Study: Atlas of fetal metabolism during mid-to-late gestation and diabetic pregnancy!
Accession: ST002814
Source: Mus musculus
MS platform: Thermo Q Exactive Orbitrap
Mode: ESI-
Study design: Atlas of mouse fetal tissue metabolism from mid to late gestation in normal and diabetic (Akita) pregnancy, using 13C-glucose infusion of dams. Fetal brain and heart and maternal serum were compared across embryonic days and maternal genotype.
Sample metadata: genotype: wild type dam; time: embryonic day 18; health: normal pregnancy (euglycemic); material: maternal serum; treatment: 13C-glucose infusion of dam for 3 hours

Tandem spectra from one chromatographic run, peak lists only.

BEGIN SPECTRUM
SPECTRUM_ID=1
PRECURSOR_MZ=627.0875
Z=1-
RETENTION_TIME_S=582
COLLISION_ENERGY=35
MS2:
- 88.0387 = 29
- 157.0966 = 28
- 159.1122 = 78
- 201.0864 = 31
- 247.0921 = 25
- 265.0296 = 51
- 273.0716 = 60
- 291.0821 = 100
- 309.0193 = 94
- 367.9958 = 20
END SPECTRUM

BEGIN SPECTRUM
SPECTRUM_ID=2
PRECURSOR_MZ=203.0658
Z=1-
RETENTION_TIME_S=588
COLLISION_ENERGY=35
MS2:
- 88.0388 = 13
- 114.0544 = 3
- 115.0860 = 100
- 141.0651 = 11
- 159.0759 = 49
- 159.1119 = 8
- 185.0556 = 9
- 203.0658 = 12
END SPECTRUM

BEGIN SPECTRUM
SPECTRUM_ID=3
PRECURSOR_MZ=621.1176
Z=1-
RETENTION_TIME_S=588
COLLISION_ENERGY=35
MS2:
- 214.0019 = 10
- 241.0583 = 3
- 267.0285 = 4
- 283.0233 = 13
- 285.0393 = 7
- 301.0339 = 54
- 311.0184 = 71
- 329.0290 = 100
END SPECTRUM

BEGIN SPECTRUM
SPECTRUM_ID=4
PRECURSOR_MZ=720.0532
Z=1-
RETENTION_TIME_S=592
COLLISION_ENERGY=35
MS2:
- 304.9328 = 8
- 314.9523 = 17
- 332.9633 = 30
- 355.9789 = 29
- 359.9762 = 7
- 373.9514 = 25
- 375.9681 = 9
- 383.9739 = 17
- 401.9839 = 100
- 427.9631 = 61
END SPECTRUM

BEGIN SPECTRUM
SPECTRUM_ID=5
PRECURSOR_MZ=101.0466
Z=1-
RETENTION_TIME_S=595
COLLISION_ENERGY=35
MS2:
- 56.9942 = 100
- 60.9916 = 54
- 73.0282 = 5
- 86.0231 = 7
- 88.0388 = 21
- 99.0411 = 5
END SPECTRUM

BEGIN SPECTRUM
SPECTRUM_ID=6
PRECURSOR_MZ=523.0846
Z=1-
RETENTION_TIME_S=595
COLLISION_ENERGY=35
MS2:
- 151.0384 = 53
- 230.9955 = 100
END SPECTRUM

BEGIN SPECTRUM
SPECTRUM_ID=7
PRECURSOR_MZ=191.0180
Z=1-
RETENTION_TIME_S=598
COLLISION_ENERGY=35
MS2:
- 57.0332 = 3
- 85.0278 = 36
- 87.0071 = 57
- 88.0109 = 3
- 111.0071 = 100
- 112.0103 = 11
- 129.0182 = 7
- 191.0188 = 7
END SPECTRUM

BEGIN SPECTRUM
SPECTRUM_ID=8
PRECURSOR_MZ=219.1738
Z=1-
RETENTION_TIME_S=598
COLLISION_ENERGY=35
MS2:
- 219.0831 = 1
- 219.1311 = 1
- 219.1741 = 100
- 219.2205 = 1
- 219.2527 = 1
END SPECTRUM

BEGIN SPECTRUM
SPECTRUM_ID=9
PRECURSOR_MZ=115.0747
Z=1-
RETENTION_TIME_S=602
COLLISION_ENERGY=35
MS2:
- 68.9940 = 12
- 71.0122 = 100
- 71.0484 = 11
- 72.0153 = 5
- 74.0555 = 4
- 87.9557 = 4
- 103.9594 = 6
- 115.0747 = 58
END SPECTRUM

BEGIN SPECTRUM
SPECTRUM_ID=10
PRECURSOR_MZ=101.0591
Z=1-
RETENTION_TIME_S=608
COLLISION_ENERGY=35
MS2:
- 56.9943 = 100
- 60.9916 = 56
- 99.0412 = 5
- 101.0591 = 90
END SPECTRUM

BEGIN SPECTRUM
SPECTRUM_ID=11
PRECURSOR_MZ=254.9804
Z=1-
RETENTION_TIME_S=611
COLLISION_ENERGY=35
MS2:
- 71.0122 = 6
- 87.0070 = 3
- 115.0020 = 26
- 175.0231 = 100
END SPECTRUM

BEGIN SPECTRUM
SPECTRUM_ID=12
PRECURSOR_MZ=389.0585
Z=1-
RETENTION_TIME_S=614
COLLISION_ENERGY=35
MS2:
- 96.9584 = 100
- 159.1122 = 5
- 273.0716 = 4
- 291.0820 = 6
END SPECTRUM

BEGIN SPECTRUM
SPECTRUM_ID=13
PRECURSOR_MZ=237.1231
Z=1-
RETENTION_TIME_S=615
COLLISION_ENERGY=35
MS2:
- 78.9574 = 9
- 94.9793 = 5
- 140.0011 = 2
- 166.0526 = 20
- 193.1329 = 19
- 200.8997 = 3
- 218.9092 = 3
- 237.1233 = 100
END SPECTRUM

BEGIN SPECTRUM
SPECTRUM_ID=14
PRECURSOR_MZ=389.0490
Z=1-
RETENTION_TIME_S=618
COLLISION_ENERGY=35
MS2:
- 96.9584 = 100
END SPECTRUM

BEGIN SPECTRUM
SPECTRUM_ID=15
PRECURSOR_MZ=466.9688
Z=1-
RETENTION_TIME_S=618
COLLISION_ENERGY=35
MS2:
- 96.9583 = 27
- 114.9496 = 16
- 127.8389 = 13
- 174.9355 = 59
- 175.1941 = 14
- 209.0011 = 17
- 230.2471 = 16
- 251.0140 = 70
- 369.0027 = 100
END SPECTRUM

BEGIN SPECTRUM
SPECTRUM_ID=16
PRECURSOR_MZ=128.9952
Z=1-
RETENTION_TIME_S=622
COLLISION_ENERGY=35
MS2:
- 58.9923 = 73
- 68.9941 = 63
- 85.0278 = 37
- 86.0312 = 4
- 106.1456 = 3
- 128.9952 = 100
END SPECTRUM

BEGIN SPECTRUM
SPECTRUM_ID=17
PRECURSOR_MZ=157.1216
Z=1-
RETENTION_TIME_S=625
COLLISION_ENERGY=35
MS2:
- 65.9054 = 2
- 67.0514 = 2
- 113.0589 = 5
- 113.0960 = 3
- 157.1217 = 100
END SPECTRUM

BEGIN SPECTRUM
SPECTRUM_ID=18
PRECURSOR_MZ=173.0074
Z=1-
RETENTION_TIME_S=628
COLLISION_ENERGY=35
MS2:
- 85.0278 = 100
- 86.0312 = 8
- 111.0071 = 8
- 129.0175 = 14
END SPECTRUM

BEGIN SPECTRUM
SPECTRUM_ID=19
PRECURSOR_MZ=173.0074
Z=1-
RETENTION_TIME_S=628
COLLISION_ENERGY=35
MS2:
- 85.0278 = 5
- 86.0312 = 54
- 87.0347 = 43
- 88.0381 = 6
- 94.9789 = 22
- 96.9585 = 5
- 113.0135 = 4
- 131.0243 = 11
- 156.9252 = 100
- 157.9248 = 6
END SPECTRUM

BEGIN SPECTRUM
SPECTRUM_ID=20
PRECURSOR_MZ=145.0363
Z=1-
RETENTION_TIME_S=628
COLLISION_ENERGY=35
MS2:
- 51.9202 = 42
- 70.0643 = 33
- 80.9634 = 37
- 85.0276 = 40
- 87.0068 = 100
- 108.8453 = 41
END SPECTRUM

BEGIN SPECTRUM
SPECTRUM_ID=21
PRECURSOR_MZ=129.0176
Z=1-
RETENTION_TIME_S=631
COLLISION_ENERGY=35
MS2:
- 58.9923 = 14
- 68.9941 = 11
- 85.0278 = 100
- 86.0312 = 9
- 129.0175 = 7
END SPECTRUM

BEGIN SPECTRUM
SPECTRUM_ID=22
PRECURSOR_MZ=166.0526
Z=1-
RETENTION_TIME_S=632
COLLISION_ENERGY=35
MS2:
- 68.9942 = 23
- 79.9557 = 33
- 80.9634 = 4
- 122.0315 = 1
- 166.0526 = 100
END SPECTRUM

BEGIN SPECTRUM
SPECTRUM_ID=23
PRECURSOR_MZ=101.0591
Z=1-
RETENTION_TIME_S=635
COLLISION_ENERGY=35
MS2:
- 56.9943 = 89
- 60.9916 = 49
- 99.0411 = 5
- 101.0591 = 100
END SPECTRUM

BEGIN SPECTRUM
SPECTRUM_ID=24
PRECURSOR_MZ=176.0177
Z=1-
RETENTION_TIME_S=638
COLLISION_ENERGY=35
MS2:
- 78.9573 = 11
- 86.0311 = 17
- 87.0345 = 100
- 88.0380 = 74
- 96.9582 = 10
- 114.0172 = 15
- 131.0244 = 4
- 132.0274 = 19
- 158.9227 = 3
END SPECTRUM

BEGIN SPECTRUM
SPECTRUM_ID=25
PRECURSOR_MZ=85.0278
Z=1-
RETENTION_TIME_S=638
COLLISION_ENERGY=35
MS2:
- 68.2019 = 6
- 85.0278 = 100
END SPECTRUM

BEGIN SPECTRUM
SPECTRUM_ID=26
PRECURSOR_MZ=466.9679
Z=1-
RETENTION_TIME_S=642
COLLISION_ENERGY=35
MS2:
- 62.2521 = 47
- 80.9965 = 51
- 82.3927 = 57
- 91.2416 = 100
- 97.3095 = 48
- 124.8552 = 48
- 126.7034 = 56
- 193.7475 = 55
- 239.3536 = 60
- 391.0276 = 55
END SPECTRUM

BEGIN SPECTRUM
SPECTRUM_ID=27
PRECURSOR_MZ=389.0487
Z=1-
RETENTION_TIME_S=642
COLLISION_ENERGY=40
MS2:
- 88.0387 = 4
- 96.9584 = 100
- 157.0967 = 5
- 159.1121 = 9
- 201.0867 = 5
- 215.0654 = 3
- 273.0711 = 4
- 291.0823 = 4
END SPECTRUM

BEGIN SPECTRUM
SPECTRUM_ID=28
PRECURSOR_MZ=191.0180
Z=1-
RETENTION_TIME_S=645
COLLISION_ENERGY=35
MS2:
- 57.0331 = 3
- 85.0278 = 31
- 87.0071 = 47
- 88.0105 = 3
- 111.0071 = 100
- 112.0104 = 10
- 129.0174 = 7
- 191.0181 = 7
END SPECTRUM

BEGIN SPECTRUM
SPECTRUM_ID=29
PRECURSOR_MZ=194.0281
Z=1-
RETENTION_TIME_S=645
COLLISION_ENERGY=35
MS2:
- 87.0346 = 27
- 88.0105 = 23
- 88.0379 = 17
- 89.0138 = 32
- 90.0173 = 14
- 113.0138 = 54
- 114.0171 = 100
- 115.0204 = 5
- 132.0275 = 7
- 194.0281 = 9
END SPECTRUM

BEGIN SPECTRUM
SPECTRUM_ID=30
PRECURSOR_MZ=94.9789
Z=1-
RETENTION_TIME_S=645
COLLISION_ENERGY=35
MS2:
- 76.9684 = 100
- 94.9789 = 59
END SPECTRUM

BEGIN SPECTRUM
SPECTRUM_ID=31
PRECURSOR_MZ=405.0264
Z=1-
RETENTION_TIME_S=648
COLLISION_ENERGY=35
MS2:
- 85.0278 = 12
- 87.0071 = 20
- 111.0071 = 100
- 129.0175 = 8
- 173.0075 = 7
- 191.0181 = 63
END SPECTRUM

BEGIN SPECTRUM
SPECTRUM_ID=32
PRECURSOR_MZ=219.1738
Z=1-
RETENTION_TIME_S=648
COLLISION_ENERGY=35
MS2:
- 113.0138 = 1
- 219.1741 = 100
END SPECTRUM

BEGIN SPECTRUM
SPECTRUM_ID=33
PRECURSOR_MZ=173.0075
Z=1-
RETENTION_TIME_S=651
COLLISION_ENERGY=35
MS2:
- 85.0279 = 24
- 111.0071 = 100
- 112.0105 = 10
- 154.9457 = 3
END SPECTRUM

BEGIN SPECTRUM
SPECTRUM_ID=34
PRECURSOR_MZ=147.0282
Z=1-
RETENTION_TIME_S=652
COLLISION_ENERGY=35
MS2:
- 57.0330 = 15
- 59.0124 = 13
- 85.0278 = 72
- 87.0070 = 100
- 93.8756 = 11
- 93.8824 = 14
- 103.0384 = 14
- 106.9423 = 15
- 129.0174 = 21
- 147.0280 = 93
END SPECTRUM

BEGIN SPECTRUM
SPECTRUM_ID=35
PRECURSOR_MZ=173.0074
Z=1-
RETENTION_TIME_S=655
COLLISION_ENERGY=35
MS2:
- 69.0330 = 19
- 78.9574 = 100
- 86.0312 = 10
- 87.0345 = 11
- 87.0435 = 21
- 112.0107 = 14
- 113.0138 = 71
- 113.0220 = 14
- 114.0170 = 13
- 157.0128 = 71
END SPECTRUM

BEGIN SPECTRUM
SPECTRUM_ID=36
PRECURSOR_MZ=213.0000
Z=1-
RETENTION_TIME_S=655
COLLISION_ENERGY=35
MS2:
- 86.9683 = 25
- 87.0071 = 100
- 126.9995 = 24
- 150.9996 = 11
END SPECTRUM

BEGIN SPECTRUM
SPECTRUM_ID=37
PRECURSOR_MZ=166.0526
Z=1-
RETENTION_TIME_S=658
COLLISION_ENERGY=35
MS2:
- 60.9914 = 1
- 68.9942 = 16
- 79.9557 = 36
- 80.9635 = 3
- 122.0312 = 2
- 122.9656 = 3
- 140.9759 = 1
- 166.0526 = 100
END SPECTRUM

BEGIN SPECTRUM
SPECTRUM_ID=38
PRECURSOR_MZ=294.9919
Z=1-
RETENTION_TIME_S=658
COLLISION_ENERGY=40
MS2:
- 78.9575 = 11
- 85.0275 = 3
- 111.0071 = 100
- 112.0104 = 3
- 138.9862 = 3
- 154.9967 = 11
- 174.9456 = 3
- 199.0038 = 7
END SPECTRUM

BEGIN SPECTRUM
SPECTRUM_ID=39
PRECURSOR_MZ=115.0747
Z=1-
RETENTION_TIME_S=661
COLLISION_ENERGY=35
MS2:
- 53.9398 = 4
- 59.0124 = 6
- 68.9939 = 8
- 71.0122 = 100
- 71.0486 = 19
- 80.0729 = 5
- 97.0388 = 6
- 98.0231 = 6
- 115.0748 = 56
END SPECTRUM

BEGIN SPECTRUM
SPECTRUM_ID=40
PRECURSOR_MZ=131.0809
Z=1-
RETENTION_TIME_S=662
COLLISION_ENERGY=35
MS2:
- 87.0350 = 1
- 87.0435 = 4
- 88.0384 = 1
- 113.0705 = 1
- 131.0808 = 100
END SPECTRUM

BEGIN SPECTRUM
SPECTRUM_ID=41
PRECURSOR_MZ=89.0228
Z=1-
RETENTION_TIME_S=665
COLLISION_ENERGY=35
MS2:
- 71.0121 = 3
- 73.0098 = 4
- 87.0073 = 2
- 89.0228 = 100
END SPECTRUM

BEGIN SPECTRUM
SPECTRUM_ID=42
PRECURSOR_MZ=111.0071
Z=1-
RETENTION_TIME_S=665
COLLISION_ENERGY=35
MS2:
- 67.0173 = 36
- 111.0072 = 100
END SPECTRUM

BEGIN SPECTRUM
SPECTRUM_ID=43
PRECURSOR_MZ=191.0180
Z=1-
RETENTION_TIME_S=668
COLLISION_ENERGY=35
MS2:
- 72.9915 = 6
- 85.0278 = 31
- 87.0071 = 29
- 111.0071 = 100
- 112.0105 = 12
- 117.0177 = 10
- 129.0176 = 9
- 154.9969 = 7
- 173.0076 = 8
- 191.0181 = 7
END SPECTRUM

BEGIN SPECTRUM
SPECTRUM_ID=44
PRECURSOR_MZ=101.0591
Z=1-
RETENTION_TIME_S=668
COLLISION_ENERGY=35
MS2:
- 56.9943 = 100
- 60.9915 = 56
- 99.0410 = 4
- 101.0591 = 79
END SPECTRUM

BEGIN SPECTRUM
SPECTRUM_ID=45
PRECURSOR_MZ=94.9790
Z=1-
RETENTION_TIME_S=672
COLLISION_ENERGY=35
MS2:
- 76.9684 = 100
- 94.9789 = 63
END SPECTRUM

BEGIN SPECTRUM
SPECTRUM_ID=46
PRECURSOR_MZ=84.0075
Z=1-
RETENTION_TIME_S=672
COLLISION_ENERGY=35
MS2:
- 51.7431 = 84
- 61.0464 = 100
- 67.8701 = 98
- 69.3734 = 94
END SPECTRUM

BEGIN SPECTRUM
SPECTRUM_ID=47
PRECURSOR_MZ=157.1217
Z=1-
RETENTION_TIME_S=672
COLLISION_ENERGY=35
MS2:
- 85.0928 = 3
- 113.0593 = 7
- 123.9367 = 3
- 129.9049 = 3
- 157.1217 = 100
END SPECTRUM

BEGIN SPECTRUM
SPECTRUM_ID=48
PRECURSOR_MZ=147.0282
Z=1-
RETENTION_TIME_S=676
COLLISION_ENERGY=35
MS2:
- 87.0071 = 50
- 103.0386 = 37
- 118.1210 = 33
- 147.0274 = 100
END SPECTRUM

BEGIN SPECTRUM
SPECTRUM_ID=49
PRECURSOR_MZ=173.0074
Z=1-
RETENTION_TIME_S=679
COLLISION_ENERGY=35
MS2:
- 85.0280 = 13
- 94.9790 = 5
- 111.0070 = 37
- 112.0103 = 4
- 129.0525 = 5
- 154.9458 = 100
- 154.9583 = 62
- 155.9457 = 7
END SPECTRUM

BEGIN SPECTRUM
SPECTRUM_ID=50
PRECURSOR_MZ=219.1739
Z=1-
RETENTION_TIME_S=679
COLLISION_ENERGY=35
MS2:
- 78.9573 = 1
- 219.1741 = 100
END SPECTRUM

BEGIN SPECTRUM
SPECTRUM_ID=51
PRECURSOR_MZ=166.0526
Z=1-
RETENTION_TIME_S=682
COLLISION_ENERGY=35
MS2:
- 60.9914 = 1
- 68.9941 = 13
- 79.9556 = 33
- 80.9636 = 3
- 122.0311 = 1
- 122.9658 = 4
- 140.9761 = 2
- 166.0525 = 100
END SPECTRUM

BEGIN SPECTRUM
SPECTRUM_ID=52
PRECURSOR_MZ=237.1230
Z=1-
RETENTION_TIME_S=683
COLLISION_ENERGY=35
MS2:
- 78.9574 = 6
- 144.9184 = 2
- 158.8903 = 2
- 166.0525 = 14
- 193.1329 = 13
- 200.8981 = 3
- 201.1790 = 2
- 218.9095 = 4
- 219.0918 = 3
- 237.1230 = 100
END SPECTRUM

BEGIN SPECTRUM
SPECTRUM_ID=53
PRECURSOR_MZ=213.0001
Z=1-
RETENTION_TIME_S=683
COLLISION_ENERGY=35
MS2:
- 59.0122 = 3
- 64.9686 = 5
- 72.9916 = 5
- 86.9683 = 26
- 87.0071 = 100
- 111.0071 = 4
- 126.9995 = 27
- 150.9997 = 10
- 157.0962 = 4
- 170.9884 = 3
END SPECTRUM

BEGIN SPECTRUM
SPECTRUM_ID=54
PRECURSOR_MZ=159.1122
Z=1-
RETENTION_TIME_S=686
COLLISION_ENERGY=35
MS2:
- 78.9574 = 100
- 97.0640 = 4
- 118.9407 = 4
- 159.1122 = 95
END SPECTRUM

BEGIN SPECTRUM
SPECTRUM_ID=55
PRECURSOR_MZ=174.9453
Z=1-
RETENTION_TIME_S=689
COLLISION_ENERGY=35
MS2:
- 58.7051 = 9
- 65.3024 = 9
- 78.9575 = 100
- 128.7377 = 10
- 158.9243 = 17
- 169.7889 = 11
END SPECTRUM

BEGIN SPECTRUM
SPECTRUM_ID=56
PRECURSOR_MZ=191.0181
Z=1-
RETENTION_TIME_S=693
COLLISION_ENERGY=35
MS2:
- 57.0330 = 3
- 85.0278 = 31
- 87.0071 = 49
- 88.0105 = 4
- 111.0071 = 100
- 112.0105 = 11
- 129.0176 = 8
- 191.0182 = 7
END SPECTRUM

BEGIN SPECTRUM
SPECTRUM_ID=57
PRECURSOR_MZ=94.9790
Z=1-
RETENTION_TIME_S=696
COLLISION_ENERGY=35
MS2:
- 76.9684 = 100
- 94.9789 = 65
END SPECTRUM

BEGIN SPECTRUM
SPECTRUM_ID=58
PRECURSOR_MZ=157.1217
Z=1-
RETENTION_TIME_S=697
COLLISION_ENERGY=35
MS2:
- 113.0584 = 4
- 134.9716 = 6
- 157.1217 = 100
END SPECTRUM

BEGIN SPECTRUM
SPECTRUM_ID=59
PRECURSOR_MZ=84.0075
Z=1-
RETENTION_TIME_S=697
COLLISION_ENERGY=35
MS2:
- 69.6027 = 97
- 81.3857 = 100
END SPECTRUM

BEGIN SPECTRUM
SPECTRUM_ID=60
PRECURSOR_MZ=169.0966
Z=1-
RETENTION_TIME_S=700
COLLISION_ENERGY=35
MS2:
- 66.9716 = 7
- 87.0073 = 27
- 105.9716 = 9
- 125.0953 = 19
- 142.1222 = 13
- 150.0905 = 9
- 169.0970 = 100
END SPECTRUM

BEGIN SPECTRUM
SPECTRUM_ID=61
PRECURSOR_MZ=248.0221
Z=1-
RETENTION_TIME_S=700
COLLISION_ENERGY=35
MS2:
- 65.9791 = 13
- 82.0645 = 100
- 100.0388 = 28
- 126.0547 = 69
- 141.9930 = 19
END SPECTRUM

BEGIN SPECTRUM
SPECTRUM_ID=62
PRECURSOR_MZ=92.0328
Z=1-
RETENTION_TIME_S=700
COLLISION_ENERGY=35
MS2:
- 56.0743 = 4
- 56.5759 = 5
- 57.5631 = 4
- 59.6525 = 6
- 73.0098 = 8
- 82.3236 = 6
- 84.6681 = 5
- 88.8504 = 5
- 89.6881 = 5
- 92.0328 = 100
END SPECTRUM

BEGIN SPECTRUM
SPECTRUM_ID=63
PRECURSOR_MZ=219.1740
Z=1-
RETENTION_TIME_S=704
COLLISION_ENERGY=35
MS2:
- 78.9575 = 1
- 219.1741 = 100
END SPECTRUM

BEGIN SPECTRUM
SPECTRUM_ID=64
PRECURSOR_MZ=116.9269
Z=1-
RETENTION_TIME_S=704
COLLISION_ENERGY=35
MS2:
- 60.9916 = 18
- 68.0792 = 1
- 72.9680 = 7
- 73.0279 = 11
- 99.0072 = 1
- 99.9241 = 17
- 100.9244 = 1
- 116.9269 = 100
END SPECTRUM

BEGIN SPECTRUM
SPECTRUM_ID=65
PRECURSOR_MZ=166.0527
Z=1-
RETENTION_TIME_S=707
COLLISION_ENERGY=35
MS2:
- 60.9915 = 1
- 68.9941 = 13
- 79.9557 = 37
- 80.9636 = 3
- 122.0311 = 1
- 122.9657 = 7
- 140.9763 = 3
- 166.0526 = 100
END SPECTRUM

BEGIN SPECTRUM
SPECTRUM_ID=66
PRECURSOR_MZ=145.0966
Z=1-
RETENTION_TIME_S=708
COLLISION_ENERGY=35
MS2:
- 56.9943 = 37
- 57.9540 = 2
- 59.0120 = 2
- 60.9915 = 6
- 83.0486 = 5
- 100.9839 = 4
- 101.0590 = 9
- 145.0965 = 100
END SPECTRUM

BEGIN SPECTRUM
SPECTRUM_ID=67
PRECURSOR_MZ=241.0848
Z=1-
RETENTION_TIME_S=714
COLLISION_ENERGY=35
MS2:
- 145.0966 = 100
- 225.0238 = 5
END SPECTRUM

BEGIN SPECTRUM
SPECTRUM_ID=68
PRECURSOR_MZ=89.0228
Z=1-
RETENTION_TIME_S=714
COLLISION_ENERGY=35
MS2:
- 59.0123 = 2
- 71.0122 = 3
- 73.0099 = 2
- 74.9355 = 1
- 89.0228 = 100
END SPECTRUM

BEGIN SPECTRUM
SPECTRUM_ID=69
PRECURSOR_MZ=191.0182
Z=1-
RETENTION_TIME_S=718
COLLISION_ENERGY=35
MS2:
- 85.0278 = 30
- 87.0071 = 47
- 88.0105 = 4
- 111.0071 = 100
- 112.0105 = 12
- 129.0176 = 7
- 191.0181 = 6
END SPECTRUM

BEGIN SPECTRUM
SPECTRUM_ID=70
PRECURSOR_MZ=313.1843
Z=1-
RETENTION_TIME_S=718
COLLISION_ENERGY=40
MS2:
- 145.0965 = 100
END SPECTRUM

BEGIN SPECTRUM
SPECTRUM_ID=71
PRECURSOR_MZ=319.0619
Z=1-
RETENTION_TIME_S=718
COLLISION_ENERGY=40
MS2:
- 145.0965 = 100
- 154.9458 = 31
- 172.9563 = 13
END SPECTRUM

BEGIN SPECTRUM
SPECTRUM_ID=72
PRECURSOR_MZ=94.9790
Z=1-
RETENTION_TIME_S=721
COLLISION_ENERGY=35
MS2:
- 76.9684 = 100
- 94.9789 = 65
END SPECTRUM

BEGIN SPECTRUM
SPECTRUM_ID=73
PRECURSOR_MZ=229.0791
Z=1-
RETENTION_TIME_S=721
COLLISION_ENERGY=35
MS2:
- 141.0654 = 4
- 145.0966 = 100
- 163.0475 = 5
- 181.0578 = 34
- 185.0891 = 23
- 199.0684 = 10
- 225.0479 = 6
- 229.0798 = 4
END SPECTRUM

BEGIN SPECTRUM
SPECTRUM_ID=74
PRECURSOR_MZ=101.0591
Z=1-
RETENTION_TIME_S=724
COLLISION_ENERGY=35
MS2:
- 56.9942 = 100
- 60.9915 = 52
- 99.0410 = 4
- 101.0591 = 96
END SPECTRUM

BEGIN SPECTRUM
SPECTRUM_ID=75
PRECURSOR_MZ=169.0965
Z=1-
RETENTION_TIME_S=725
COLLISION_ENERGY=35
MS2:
- 71.0123 = 5
- 81.9972 = 3
- 82.0279 = 4
- 125.0953 = 8
- 142.1216 = 6
- 166.0408 = 3
- 169.0965 = 100
END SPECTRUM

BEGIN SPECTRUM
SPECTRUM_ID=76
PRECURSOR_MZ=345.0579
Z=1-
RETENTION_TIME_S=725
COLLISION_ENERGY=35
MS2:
- 77.7376 = 14
- 91.2447 = 15
- 145.0968 = 100
- 146.0998 = 61
- 161.1898 = 15
END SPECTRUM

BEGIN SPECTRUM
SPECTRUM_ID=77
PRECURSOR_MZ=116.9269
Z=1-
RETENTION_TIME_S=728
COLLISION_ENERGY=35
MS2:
- 60.9916 = 4
- 72.9681 = 2
- 73.0280 = 3
- 99.9241 = 19
- 100.9245 = 1
- 116.9268 = 100
END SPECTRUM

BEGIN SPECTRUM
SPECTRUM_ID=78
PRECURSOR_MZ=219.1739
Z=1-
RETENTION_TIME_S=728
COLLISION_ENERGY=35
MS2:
- 219.0762 = 1
- 219.0971 = 1
- 219.1741 = 100
- 219.2193 = 1
- 219.2589 = 1
END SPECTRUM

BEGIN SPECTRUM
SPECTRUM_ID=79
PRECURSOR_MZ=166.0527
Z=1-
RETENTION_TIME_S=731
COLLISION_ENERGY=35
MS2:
- 68.9941 = 12
- 79.9557 = 36
- 80.9635 = 3
- 122.0312 = 2
- 122.9656 = 2
- 166.0526 = 100
END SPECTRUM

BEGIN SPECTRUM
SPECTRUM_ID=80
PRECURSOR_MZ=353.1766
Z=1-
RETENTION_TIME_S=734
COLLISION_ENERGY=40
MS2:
- 141.0646 = 4
- 145.0965 = 100
- 181.0579 = 19
- 185.0892 = 7
- 225.0484 = 4
END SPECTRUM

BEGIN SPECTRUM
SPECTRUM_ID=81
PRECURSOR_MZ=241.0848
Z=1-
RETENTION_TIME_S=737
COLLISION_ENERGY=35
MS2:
- 145.0964 = 100
END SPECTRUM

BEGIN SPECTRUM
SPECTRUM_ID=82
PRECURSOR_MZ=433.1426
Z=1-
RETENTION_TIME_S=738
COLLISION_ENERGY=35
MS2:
- 78.9574 = 19
- 88.1227 = 3
- 96.9679 = 100
- 145.0964 = 55
- 182.9326 = 3
- 218.8144 = 3
- 247.0456 = 7
- 264.9428 = 5
- 265.0557 = 11
- 370.8835 = 4
END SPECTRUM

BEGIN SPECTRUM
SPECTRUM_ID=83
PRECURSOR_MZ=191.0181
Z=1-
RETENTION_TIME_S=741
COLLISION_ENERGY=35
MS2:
- 85.0279 = 30
- 87.0071 = 48
- 88.0106 = 5
- 111.0071 = 100
- 112.0104 = 12
- 129.0176 = 6
- 191.0179 = 7
END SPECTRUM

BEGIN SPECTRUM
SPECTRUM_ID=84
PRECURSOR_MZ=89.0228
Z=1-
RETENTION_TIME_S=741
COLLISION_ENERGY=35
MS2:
- 59.0124 = 2
- 71.0124 = 3
- 73.0099 = 2
- 89.0228 = 100
END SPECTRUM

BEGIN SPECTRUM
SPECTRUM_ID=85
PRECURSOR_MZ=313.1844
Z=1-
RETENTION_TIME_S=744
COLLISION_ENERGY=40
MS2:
- 78.9572 = 4
- 116.9270 = 4
- 131.0810 = 3
- 145.0966 = 100
- 241.0661 = 3
END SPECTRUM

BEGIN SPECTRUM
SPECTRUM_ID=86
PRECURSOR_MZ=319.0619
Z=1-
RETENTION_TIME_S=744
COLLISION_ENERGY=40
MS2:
- 131.0808 = 21
- 145.0965 = 100
- 154.9457 = 25
- 172.9563 = 13
- 173.1026 = 5
END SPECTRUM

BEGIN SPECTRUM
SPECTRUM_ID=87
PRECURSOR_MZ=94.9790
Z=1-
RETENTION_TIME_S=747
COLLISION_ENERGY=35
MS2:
- 76.9684 = 100
- 94.9789 = 66
END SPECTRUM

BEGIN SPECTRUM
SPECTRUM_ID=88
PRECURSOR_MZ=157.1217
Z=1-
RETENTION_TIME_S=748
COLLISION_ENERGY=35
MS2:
- 113.0593 = 6
- 126.9858 = 3
- 134.9710 = 3
- 157.1217 = 100
END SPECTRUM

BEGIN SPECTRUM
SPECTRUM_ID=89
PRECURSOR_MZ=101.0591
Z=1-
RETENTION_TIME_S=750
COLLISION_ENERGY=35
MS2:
- 56.9943 = 100
- 60.9915 = 48
- 99.0410 = 3
- 101.0591 = 79
END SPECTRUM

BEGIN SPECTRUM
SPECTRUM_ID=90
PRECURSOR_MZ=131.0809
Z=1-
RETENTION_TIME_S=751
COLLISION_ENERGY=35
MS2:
- 63.9222 = 1
- 79.0331 = 1
- 87.0433 = 6
- 88.0390 = 2
- 131.0808 = 100
END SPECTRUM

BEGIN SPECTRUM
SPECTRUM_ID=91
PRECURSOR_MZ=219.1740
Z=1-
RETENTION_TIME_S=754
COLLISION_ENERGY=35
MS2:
- 219.0900 = 1
- 219.1393 = 1
- 219.1741 = 100
- 219.2185 = 1
- 219.2479 = 1
- 219.2711 = 1
END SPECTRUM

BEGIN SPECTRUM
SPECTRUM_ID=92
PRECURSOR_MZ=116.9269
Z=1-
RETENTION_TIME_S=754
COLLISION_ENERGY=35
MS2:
- 59.0123 = 1
- 60.9916 = 13
- 72.9681 = 6
- 73.0278 = 9
- 99.0073 = 1
- 99.9241 = 19
- 116.9268 = 100
END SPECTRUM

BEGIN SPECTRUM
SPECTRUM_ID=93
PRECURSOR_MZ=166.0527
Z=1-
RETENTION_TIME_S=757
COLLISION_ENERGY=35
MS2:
- 68.9942 = 17
- 79.9557 = 37
- 80.9635 = 3
- 122.0313 = 1
- 122.9659 = 3
- 140.9764 = 2
- 166.0526 = 100
END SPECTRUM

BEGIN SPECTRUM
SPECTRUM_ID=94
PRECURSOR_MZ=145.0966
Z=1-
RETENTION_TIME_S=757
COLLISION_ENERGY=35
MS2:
- 56.9943 = 6
- 59.0127 = 1
- 60.9913 = 1
- 83.0483 = 1
- 100.9838 = 1
- 101.0585 = 1
- 145.0965 = 100
END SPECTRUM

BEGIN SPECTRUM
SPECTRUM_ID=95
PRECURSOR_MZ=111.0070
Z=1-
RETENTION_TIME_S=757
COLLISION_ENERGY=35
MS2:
- 50.7039 = 8
- 66.9630 = 8
- 68.9941 = 100
- 89.5401 = 9
- 104.1145 = 9
END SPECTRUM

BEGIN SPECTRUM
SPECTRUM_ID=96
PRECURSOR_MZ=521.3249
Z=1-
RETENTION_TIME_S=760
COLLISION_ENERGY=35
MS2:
- 131.0808 = 31
- 156.0762 = 3
- 173.1026 = 100
END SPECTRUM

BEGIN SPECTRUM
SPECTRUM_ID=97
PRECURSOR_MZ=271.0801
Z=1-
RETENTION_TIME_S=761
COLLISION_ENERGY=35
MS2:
- 78.9575 = 19
- 96.9679 = 100
END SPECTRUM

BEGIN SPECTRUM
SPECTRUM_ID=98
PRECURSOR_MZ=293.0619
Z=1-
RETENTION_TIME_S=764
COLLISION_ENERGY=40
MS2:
- 78.9573 = 43
- 96.9679 = 100
- 131.0808 = 92
- 156.0769 = 5
- 173.1024 = 20
- 191.0650 = 3
- 220.1459 = 12
- 221.1529 = 14
- 236.1037 = 6
END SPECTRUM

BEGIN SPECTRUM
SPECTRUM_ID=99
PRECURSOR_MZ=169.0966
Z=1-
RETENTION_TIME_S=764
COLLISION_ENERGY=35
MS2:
- 71.0121 = 9
- 98.9976 = 7
- 110.9994 = 7
- 125.0951 = 8
- 142.1222 = 8
- 169.0968 = 100
END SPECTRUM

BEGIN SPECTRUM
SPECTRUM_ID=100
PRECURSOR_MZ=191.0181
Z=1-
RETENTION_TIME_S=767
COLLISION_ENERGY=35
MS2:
- 85.0279 = 31
- 87.0071 = 50
- 111.0071 = 100
- 112.0105 = 11
- 129.0177 = 7
- 191.0181 = 6
END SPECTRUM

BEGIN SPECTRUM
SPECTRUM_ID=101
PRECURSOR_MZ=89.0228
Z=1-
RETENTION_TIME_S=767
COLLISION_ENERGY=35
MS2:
- 59.0125 = 2
- 67.0968 = 1
- 71.0122 = 4
- 73.0100 = 2
- 73.9524 = 1
- 89.0228 = 100
END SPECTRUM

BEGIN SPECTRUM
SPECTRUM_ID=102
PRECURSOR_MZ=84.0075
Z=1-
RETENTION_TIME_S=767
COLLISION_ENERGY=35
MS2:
- 52.4366 = 80
- 57.2113 = 83
- 60.0755 = 87
- 60.6666 = 100
- 67.6278 = 92
END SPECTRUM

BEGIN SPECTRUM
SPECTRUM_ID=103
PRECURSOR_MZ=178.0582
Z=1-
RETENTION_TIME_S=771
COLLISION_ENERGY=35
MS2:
- 87.0070 = 76
- 90.9219 = 100
- 91.0921 = 64
- 94.9791 = 77
- 94.9912 = 84
- 107.0824 = 80
- 134.9716 = 79
- 156.9195 = 98
END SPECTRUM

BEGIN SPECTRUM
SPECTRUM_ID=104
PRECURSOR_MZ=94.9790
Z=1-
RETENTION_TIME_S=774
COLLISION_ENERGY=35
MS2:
- 76.9684 = 100
- 94.9790 = 68
END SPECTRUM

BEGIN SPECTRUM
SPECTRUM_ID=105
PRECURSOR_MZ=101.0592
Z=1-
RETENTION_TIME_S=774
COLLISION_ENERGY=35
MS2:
- 56.9943 = 100
- 60.9915 = 53
- 99.0409 = 5
- 101.0591 = 68
END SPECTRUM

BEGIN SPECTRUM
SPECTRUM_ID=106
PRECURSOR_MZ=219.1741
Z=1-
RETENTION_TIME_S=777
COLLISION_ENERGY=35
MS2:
- 219.0897 = 1
- 219.1303 = 1
- 219.1742 = 100
- 219.2086 = 1
- 219.2491 = 1
- 219.2695 = 1
END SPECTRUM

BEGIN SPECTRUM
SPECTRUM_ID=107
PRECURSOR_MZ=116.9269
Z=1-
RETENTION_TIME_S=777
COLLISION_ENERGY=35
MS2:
- 60.9916 = 18
- 72.9681 = 8
- 73.0279 = 10
- 99.9241 = 19
- 116.9269 = 100
END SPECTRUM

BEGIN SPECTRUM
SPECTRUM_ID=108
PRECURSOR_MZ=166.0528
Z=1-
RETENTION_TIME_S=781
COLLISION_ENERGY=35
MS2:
- 60.9914 = 2
- 68.9941 = 13
- 79.9556 = 37
- 80.9634 = 3
- 122.0312 = 1
- 122.9657 = 6
- 140.9764 = 3
- 166.0526 = 100
END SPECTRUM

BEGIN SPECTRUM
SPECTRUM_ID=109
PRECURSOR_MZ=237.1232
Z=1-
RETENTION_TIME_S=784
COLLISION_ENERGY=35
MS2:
- 53.0049 = 2
- 78.9572 = 6
- 150.9857 = 3
- 166.0526 = 16
- 193.1331 = 17
- 200.8971 = 3
- 218.9096 = 7
- 237.1232 = 100
END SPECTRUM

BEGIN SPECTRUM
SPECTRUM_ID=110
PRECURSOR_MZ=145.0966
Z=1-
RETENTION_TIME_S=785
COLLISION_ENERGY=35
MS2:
- 56.9942 = 35
- 60.9915 = 4
- 66.9646 = 2
- 83.0483 = 8
- 99.0409 = 2
- 100.9836 = 6
- 101.0589 = 7
- 102.0543 = 2
- 145.0965 = 100
END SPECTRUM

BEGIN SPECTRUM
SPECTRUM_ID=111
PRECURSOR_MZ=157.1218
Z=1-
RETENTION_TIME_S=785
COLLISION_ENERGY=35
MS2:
- 65.9192 = 2
- 78.9572 = 4
- 113.0593 = 8
- 116.9275 = 3
- 117.9810 = 3
- 134.9718 = 4
- 157.1218 = 100
END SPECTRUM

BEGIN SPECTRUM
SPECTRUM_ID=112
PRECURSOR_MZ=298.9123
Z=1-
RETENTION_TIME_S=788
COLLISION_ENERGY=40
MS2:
- 214.9121 = 41
- 232.9228 = 14
- 254.9052 = 4
- 280.9018 = 100
- 280.9330 = 4
- 298.9125 = 15
END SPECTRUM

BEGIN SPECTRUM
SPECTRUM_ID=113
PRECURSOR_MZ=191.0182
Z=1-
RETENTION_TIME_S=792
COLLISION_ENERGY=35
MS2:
- 85.0279 = 30
- 87.0071 = 47
- 88.0106 = 4
- 111.0071 = 100
- 112.0105 = 10
- 129.0175 = 7
- 191.0181 = 6
END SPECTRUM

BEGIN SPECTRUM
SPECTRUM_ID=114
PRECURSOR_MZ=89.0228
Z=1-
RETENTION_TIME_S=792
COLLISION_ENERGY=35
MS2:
- 55.0126 = 2
- 59.0122 = 4
- 71.0123 = 4
- 73.0099 = 2
- 89.0228 = 100
END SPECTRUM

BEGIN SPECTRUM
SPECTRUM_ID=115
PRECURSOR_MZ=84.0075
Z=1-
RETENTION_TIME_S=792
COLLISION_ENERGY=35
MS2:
- 51.3255 = 89
- 57.0840 = 85
- 59.3476 = 97
- 60.9461 = 100
- 62.5382 = 90
- 79.1882 = 99
END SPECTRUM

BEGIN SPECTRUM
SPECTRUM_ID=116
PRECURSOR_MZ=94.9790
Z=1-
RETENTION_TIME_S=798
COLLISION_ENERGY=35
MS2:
- 76.9684 = 100
- 94.9789 = 66
END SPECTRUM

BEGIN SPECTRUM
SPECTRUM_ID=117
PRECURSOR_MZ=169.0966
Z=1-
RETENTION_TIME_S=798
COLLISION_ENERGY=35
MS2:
- 60.9028 = 10
- 71.0120 = 10
- 71.0230 = 7
- 125.0954 = 17
- 169.0968 = 100
END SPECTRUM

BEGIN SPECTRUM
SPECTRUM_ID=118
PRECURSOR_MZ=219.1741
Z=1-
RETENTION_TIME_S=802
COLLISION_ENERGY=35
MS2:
- 78.9573 = 1
- 219.1741 = 100
END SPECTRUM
